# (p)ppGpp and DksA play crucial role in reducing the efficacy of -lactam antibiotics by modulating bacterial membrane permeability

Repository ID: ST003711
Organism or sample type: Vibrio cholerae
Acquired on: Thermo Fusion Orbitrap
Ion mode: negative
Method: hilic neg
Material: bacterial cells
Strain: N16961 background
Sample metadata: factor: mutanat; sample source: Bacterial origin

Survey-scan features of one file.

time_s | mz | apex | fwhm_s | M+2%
304 | 302.8405 | 6.9e3 | 30 | -
304 | 154.0369 | 6.6e3 | 64 | -
306 | 284.0817 | 1.5e4 | 11 | -
306 | 201.1245 | 1.4e4 | 9 | -
306 | 616.3104 | 6.1e3 | 9 | -
306 | 382.8864 | 5.3e3 | 52 | -
306 | 380.8893 | 4.9e3 | 11 | -
308 | 330.6999 | 2.8e4 | 18 | -
308 | 274.1411 | 2.8e4 | 9 | -
308 | 149.0469 | 2.4e4 | 7 | -
308 | 369.1338 | 9.5e3 | 7 | -
308 | 690.3805 | 9.0e3 | 14 | -
308 | 558.4894 | 8.3e3 | 14 | -
308 | 121.9439 | 8.3e3 | 21 | -
308 | 468.5829 | 8.1e3 | 14 | -
308 | 108.0215 | 7.1e3 | 68 | -
308 | 630.4248 | 6.6e3 | 13 | -
308 | 584.1931 | 6.4e3 | 7 | -
308 | 612.4542 | 6.0e3 | 13 | -
308 | 183.1027 | 5.5e3 | 73 | -
308 | 452.7030 | 5.4e3 | 11 | -
308 | 151.0611 | 5.4e3 | 55 | -
308 | 177.8447 | 5.0e3 | 29 | -
310 | 158.9889 | 5.9e4 | 142 | -
310 | 155.8655 | 2.8e4 | 25 | -
310 | 135.9208 | 2.6e4 | 21 | -
310 | 102.9566 | 1.5e4 | 41 | -
310 | 325.1156 | 1.4e4 | 11 | -
310 | 312.1931 | 1.2e4 | 9 | -
310 | 556.4921 | 1.1e4 | 14 | -
310 | 540.5179 | 1.0e4 | 16 | -
310 | 466.5846 | 9.9e3 | 11 | -
310 | 117.9285 | 8.0e3 | 21 | -
310 | 240.7983 | 7.1e3 | 25 | -
310 | 301.1518 | 6.7e3 | 11 | -
310 | 300.8694 | 6.4e3 | 21 | -
310 | 692.3783 | 6.1e3 | 13 | -
310 | 166.8331 | 5.7e3 | 25 | -
310 | 408.9465 | 5.1e3 | 29 | -
310 | 167.0713 | 5.1e3 | 34 | -
310 | 766.3105 | 4.8e3 | 7 | -
311 | 408.6269 | 1.7e4 | 16 | -
311 | 110.8999 | 1.5e4 | 20 | -
311 | 406.6296 | 1.5e4 | 18 | -
311 | 464.5876 | 1.0e4 | 11 | -
311 | 614.4508 | 7.4e3 | 13 | -
311 | 394.6500 | 7.3e3 | 14 | -
311 | 290.8406 | 6.8e3 | 41 | -
311 | 988.1088 | 6.1e3 | 11 | -
311 | 274.0935 | 6.0e3 | 7 | -
311 | 632.4220 | 5.8e3 | 9 | -
311 | 136.9967 | 5.3e3 | 11 | -
311 | 686.3873 | 5.2e3 | 11 | -
311 | 390.2945 | 5.1e3 | 30 | -
313 | 257.8193 | 4.4e4 | 13 | -
313 | 153.8685 | 4.3e4 | 36 | -
313 | 255.8222 | 4.2e4 | 13 | -
313 | 334.6943 | 4.1e4 | 16 | -
313 | 311.0999 | 3.5e4 | 16 | -
313 | 298.1774 | 3.0e4 | 39 | -
313 | 200.0564 | 2.5e4 | 9 | -
313 | 119.9468 | 2.3e4 | 20 | -
313 | 314.7259 | 1.8e4 | 14 | -
313 | 482.5595 | 1.7e4 | 14 | -
313 | 201.8021 | 1.6e4 | 18 | -
313 | 480.5622 | 1.6e4 | 18 | -
313 | 158.8466 | 1.5e4 | 16 | -
313 | 259.8164 | 1.5e4 | 20 | -
313 | 196.0728 | 1.4e4 | 9 | -
313 | 484.5566 | 1.3e4 | 14 | -
313 | 542.5152 | 1.1e4 | 11 | -
313 | 193.8156 | 1.1e4 | 14 | -
313 | 688.3839 | 1.0e4 | 14 | -
313 | 262.7589 | 1.0e4 | 32 | -
313 | 390.6552 | 1.0e4 | 14 | -
313 | 140.9860 | 9.9e3 | 55 | -
313 | 261.8926 | 9.6e3 | 23 | -
313 | 410.6242 | 9.4e3 | 14 | -
313 | 420.2507 | 9.1e3 | 128 | -
313 | 554.4948 | 9.0e3 | 14 | -
313 | 404.6324 | 8.6e3 | 13 | -
313 | 538.5211 | 8.4e3 | 13 | -
313 | 616.4483 | 8.0e3 | 11 | -
313 | 706.3546 | 7.6e3 | 11 | -
313 | 704.3573 | 7.4e3 | 14 | -
313 | 674.4070 | 7.0e3 | 13 | -
313 | 146.9658 | 6.5e3 | 52 | -
313 | 486.5544 | 6.1e3 | 11 | -
313 | 388.6580 | 5.8e3 | 11 | -
313 | 179.8418 | 5.8e3 | 13 | -
313 | 296.7598 | 5.3e3 | 16 | -
313 | 104.9537 | 5.1e3 | 29 | -
313 | 157.8625 | 5.1e3 | 14 | -
315 | 223.9735 | 2.2e4 | 13 | -
315 | 359.1941 | 1.2e4 | 7 | -
315 | 207.9995 | 9.0e3 | 13 | -
315 | 188.9717 | 8.6e3 | 34 | -
315 | 137.9178 | 7.7e3 | 21 | -
315 | 233.0215 | 7.5e3 | 11 | -
315 | 349.0737 | 6.7e3 | 14 | -
315 | 388.6639 | 6.7e3 | 23 | -
315 | 478.5650 | 5.9e3 | 11 | -
315 | 154.8686 | 5.6e3 | 27 | -
315 | 316.7282 | 5.5e3 | 14 | -
315 | 986.1107 | 5.4e3 | 11 | -
315 | 219.8554 | 5.1e3 | 20 | -
317 | 221.9764 | 5.5e4 | 16 | -
317 | 258.1461 | 5.4e4 | 11 | -
317 | 246.0209 | 3.8e4 | 14 | -
317 | 206.0024 | 3.2e4 | 14 | -
317 | 244.1304 | 2.9e4 | 9 | -
317 | 347.0766 | 2.6e4 | 18 | -
317 | 232.0052 | 2.5e4 | 18 | -
317 | 402.1175 | 1.6e4 | 21 | -
317 | 247.0406 | 1.6e4 | 16 | -
317 | 230.0469 | 1.2e4 | 16 | -
317 | 100.0402 | 1.1e4 | 18 | -
317 | 613.3320 | 1.1e4 | 7 | -
317 | 470.3349 | 1.0e4 | 9 | -
317 | 345.1781 | 7.6e3 | 36 | -
317 | 216.0313 | 7.0e3 | 14 | -
317 | 435.2697 | 7.0e3 | 30 | -
317 | 156.0665 | 6.0e3 | 48 | -
317 | 118.0409 | 6.0e3 | 146 | -
317 | 374.6870 | 5.9e3 | 18 | -
317 | 298.7519 | 5.3e3 | 14 | -
319 | 330.1231 | 8.2e3 | 9 | -
319 | 209.0668 | 8.1e3 | 16 | -
319 | 92.0252 | 6.5e3 | 75 | -
320 | 328.1074 | 3.0e4 | 11 | -
320 | 468.8383 | 2.7e4 | 9 | -
320 | 232.9755 | 2.6e4 | 59 | -
320 | 227.9369 | 1.3e4 | 11 | -
320 | 256.9029 | 1.2e4 | 12 | -
320 | 288.1567 | 8.5e3 | 25 | -
320 | 178.9429 | 7.1e3 | 32 | -
320 | 167.0210 | 6.8e3 | 9 | -
320 | 218.9598 | 5.6e3 | 39 | -
320 | 100.0038 | 4.9e3 | 43 | -
320 | 404.1145 | 4.9e3 | 18 | -
320 | 324.9139 | 4.8e3 | 30 | -
322 | 320.9731 | 3.9e4 | 9 | -
322 | 392.9085 | 3.2e4 | 9 | -
322 | 343.0204 | 2.9e4 | 11 | -
322 | 394.9057 | 2.6e4 | 9 | -
322 | 466.8410 | 2.4e4 | 9 | -
322 | 303.0020 | 1.9e4 | 9 | -
322 | 542.7709 | 1.6e4 | 11 | -
322 | 267.1119 | 1.5e4 | 9 | -
322 | 450.8673 | 1.3e4 | 7 | -
322 | 329.0048 | 1.2e4 | 7 | -
322 | 452.8645 | 1.1e4 | 7 | -
322 | 327.0464 | 1.1e4 | 9 | -
322 | 540.7738 | 1.1e4 | 9 | -
322 | 544.7683 | 1.0e4 | 7 | -
322 | 470.8356 | 1.0e4 | 11 | -
322 | 526.7967 | 1.0e4 | 9 | -
322 | 376.9346 | 9.8e3 | 9 | -
322 | 490.8856 | 9.1e3 | 7 | -
322 | 416.9529 | 8.9e3 | 7 | -
322 | 152.9957 | 8.3e3 | 9 | -
322 | 600.7298 | 7.2e3 | 7 | -
322 | 492.8827 | 7.0e3 | 7 | -
322 | 330.8353 | 6.6e3 | 11 | -
322 | 616.3105 | 5.6e3 | 9 | -
322 | 524.7996 | 5.6e3 | 7 | -
322 | 614.7063 | 5.4e3 | 7 | -
324 | 584.1932 | 1.5e4 | 7 | -
324 | 253.0930 | 1.0e4 | 11 | -
324 | 224.1657 | 6.9e3 | 177 | -
326 | 202.9874 | 5.5e4 | 50 | -
326 | 219.0455 | 4.9e4 | 18 | -
326 | 91.0035 | 2.5e4 | 69 | -
326 | 187.0098 | 1.5e4 | 53 | -
326 | 248.9734 | 9.3e3 | 20 | -
326 | 426.1620 | 7.4e3 | 12 | -
326 | 314.1724 | 6.1e3 | 37 | -
326 | 169.8770 | 6.0e3 | 23 | -
327 | 242.0519 | 4.8e4 | 18 | -
327 | 214.0488 | 4.5e4 | 14 | -
327 | 187.1088 | 2.9e4 | 11 | -
327 | 296.1352 | 2.5e4 | 11 | -
327 | 200.0331 | 2.4e4 | 9 | -
327 | 190.0043 | 2.4e4 | 14 | -
327 | 198.0748 | 1.4e4 | 14 | -
327 | 441.7516 | 1.3e4 | 7 | -
327 | 331.1626 | 1.3e4 | 18 | -
327 | 326.1098 | 1.3e4 | 11 | -
327 | 191.0560 | 1.2e4 | 16 | -
327 | 174.0303 | 1.0e4 | 12 | -
327 | 118.0758 | 1.0e4 | 12 | -
327 | 884.5103 | 9.8e3 | 21 | -
327 | 192.0013 | 8.6e3 | 12 | -
327 | 117.0686 | 8.1e3 | 14 | -
327 | 315.1676 | 7.5e3 | 46 | -
327 | 314.8851 | 7.1e3 | 39 | -
327 | 270.2158 | 6.4e3 | 46 | -
327 | 184.0591 | 5.4e3 | 12 | -
329 | 113.0243 | 6.0e4 | 20 | -
329 | 239.0773 | 4.5e4 | 18 | -
